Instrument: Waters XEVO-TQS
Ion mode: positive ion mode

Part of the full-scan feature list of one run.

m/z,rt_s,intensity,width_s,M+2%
228.062,532,2.3e6,28,-
402.028,532,1.9e6,28,-
375.274,532,1.9e6,16,-
262.689,535,4.3e6,405,-
226.142,535,4.2e6,76,-
232.223,535,3.8e6,228,-
527.926,535,3.6e6,51,-
276.642,535,2.9e6,38,-
274.658,535,2.8e6,54,-
288.611,535,2.8e6,253,-
291.107,535,2.2e6,16,-
304.868,535,2.1e6,35,-
302.052,535,1.8e6,54,-
231.711,538,4.2e6,174,-
225.950,538,2.9e6,66,-
445.936,538,2.5e6,51,-
407.725,541,4.0e6,218,-
431.919,541,2.3e6,25,-
501.108,544,3.9e6,104,-
239.071,544,3.2e6,212,-
359.529,544,3.1e6,120,-
345.512,544,2.7e6,28,-
407.597,544,2.7e6,25,-
274.594,544,2.5e6,76,-
500.532,544,2.4e6,32,-
329.958,544,2.0e6,22,-
332.007,548,3.0e6,28,-
276.962,548,2.9e6,38,-
304.740,548,2.7e6,19,-
311.717,548,2.6e6,79,-
527.670,548,2.3e6,44,-
191.387,548,2.3e6,38,-
232.991,548,2.1e6,35,-
262.625,551,5.3e6,294,-
394.540,551,3.1e6,269,-
228.958,551,3.0e6,127,-
246.624,551,2.8e6,54,-
281.250,551,2.6e6,38,-
312.293,551,2.5e6,32,-
286.819,551,2.3e6,28,-
238.495,551,2.1e6,22,-
343.911,551,2.1e6,19,-
304.932,551,2.0e6,19,-
231.391,554,5.7e6,218,-
231.519,554,3.5e6,304,-
239.007,554,3.5e6,237,-
197.980,554,3.4e6,25,-
333.607,554,3.2e6,98,-
287.651,554,3.2e6,231,-
280.738,554,3.1e6,139,-
330.150,554,2.8e6,19,-
360.681,554,2.8e6,35,-
318.885,554,2.8e6,25,-
528.182,554,2.7e6,32,-
264.801,554,2.6e6,54,-
290.915,554,2.5e6,25,-
276.898,554,2.0e6,44,-
231.839,557,4.8e6,139,-
232.095,557,4.2e6,237,-
239.135,557,3.2e6,250,-
500.724,557,2.9e6,146,-
226.206,557,2.9e6,76,-
312.229,557,2.9e6,66,-
290.851,557,2.9e6,25,-
360.169,557,2.6e6,41,-
305.060,557,2.3e6,25,-
302.628,557,2.3e6,32,-
465.777,557,2.2e6,22,-
302.692,557,2.1e6,41,-
287.971,560,3.3e6,28,-
278.562,560,2.2e6,35,-
238.815,563,3.7e6,443,-
198.108,563,2.3e6,25,-
430.510,563,2.2e6,28,-
456.817,567,3.3e6,165,-
260.641,567,3.2e6,127,-
228.830,567,2.9e6,354,-
274.850,567,2.5e6,22,-
329.766,567,2.4e6,85,-
276.770,567,2.2e6,22,-
402.860,567,2.1e6,41,-
431.727,567,2.1e6,32,-
246.944,570,3.6e6,358,-
225.822,570,3.0e6,85,-
226.078,570,2.9e6,244,-
238.687,570,2.8e6,108,-
402.796,570,2.6e6,28,-
192.091,570,2.4e6,89,-
386.795,570,2.3e6,22,-
225.886,570,2.3e6,117,-
286.947,570,2.2e6,25,-
432.239,570,2.1e6,22,-
246.816,573,3.4e6,272,-
445.680,573,2.4e6,57,-
349.992,573,2.3e6,38,-
386.731,573,2.1e6,22,-
360.105,576,3.4e6,51,-
311.781,576,2.8e6,123,-
336.551,576,2.7e6,38,-
331.879,576,2.6e6,35,-
228.766,576,2.5e6,54,-
334.311,576,2.3e6,44,-
197.532,576,2.3e6,28,-
331.751,576,2.2e6,32,-
191.771,576,2.1e6,16,-
239.199,576,2.1e6,28,-
290.915,579,3.5e6,28,-
312.165,579,3.3e6,104,-
247.136,579,2.9e6,63,-
262.497,579,2.6e6,139,-
302.884,579,2.6e6,47,-
329.894,579,2.3e6,66,-
139.991,579,2.2e6,19,-
332.071,579,2.0e6,35,-
262.561,582,3.8e6,275,-
246.688,582,3.7e6,320,-
229.086,582,3.3e6,168,-
527.926,582,2.5e6,89,-
277.026,582,2.2e6,16,-
329.638,582,2.1e6,32,-
228.638,582,1.7e6,25,-
408.109,586,4.0e6,294,-
430.766,586,2.7e6,44,-
527.670,586,2.4e6,47,-
303.012,586,2.4e6,47,-
360.809,586,2.2e6,16,-
403.116,586,1.8e6,51,-
329.830,589,2.9e6,63,-
265.121,589,2.7e6,85,-
386.347,589,2.5e6,19,-
408.045,589,2.3e6,41,-
430.446,589,2.3e6,70,-
232.159,592,4.6e6,101,-
528.054,592,4.2e6,57,-
287.907,592,3.2e6,146,-
457.201,592,2.9e6,25,-
331.815,592,2.8e6,28,-
329.702,592,2.6e6,63,-
472.882,592,2.5e6,22,-
386.283,592,2.2e6,35,-
375.210,595,3.1e6,193,-
281.187,595,2.8e6,51,-
279.074,595,2.7e6,22,-
264.737,595,2.5e6,108,-
349.992,595,2.2e6,41,-
232.031,598,4.0e6,316,-
229.022,598,3.0e6,370,-
275.042,598,2.8e6,16,-
275.106,598,2.8e6,57,-
408.237,598,2.6e6,32,-
191.963,598,2.4e6,123,-
349.736,598,2.1e6,66,-
197.788,601,3.1e6,54,-
500.596,601,2.8e6,63,-
528.182,601,2.3e6,32,-
473.074,601,2.2e6,22,-
408.685,601,1.9e6,44,-
360.745,601,1.9e6,38,-
231.903,605,4.1e6,332,-
226.014,605,3.1e6,117,-
287.971,605,2.9e6,139,-
445.872,605,2.7e6,51,-
527.990,605,2.6e6,63,-
139.735,605,2.5e6,57,-
232.927,605,2.3e6,38,-
349.864,605,2.2e6,70,-
286.755,605,1.9e6,41,-
231.775,608,5.0e6,174,-
446.064,608,2.9e6,25,-
528.118,608,2.6e6,19,-
466.097,608,2.3e6,70,-
274.530,608,2.0e6,25,-
231.967,611,5.1e6,158,-
359.465,611,3.2e6,51,-
139.671,611,2.6e6,35,-
288.227,611,2.2e6,32,-
407.597,611,2.0e6,41,-
263.265,614,3.5e6,117,-
274.850,614,3.4e6,51,-
345.640,614,2.7e6,63,-
290.851,614,2.3e6,28,-
286.819,614,2.2e6,51,-
232.735,614,2.0e6,41,-
274.722,614,1.9e6,13,-
364.009,614,1.9e6,19,-
278.754,617,3.5e6,54,-
337.255,617,3.3e6,142,-
312.101,617,3.3e6,329,-
334.247,617,2.9e6,146,-
278.882,617,2.6e6,28,-
336.551,617,2.2e6,38,-
402.028,617,2.0e6,32,-
430.702,617,2.0e6,32,-
288.099,620,2.9e6,111,-
149.336,620,2.7e6,54,-
264.865,620,2.6e6,54,-
445.936,620,2.3e6,66,-
430.894,620,2.2e6,22,-
332.071,620,2.2e6,25,-
527.798,620,2.1e6,41,-
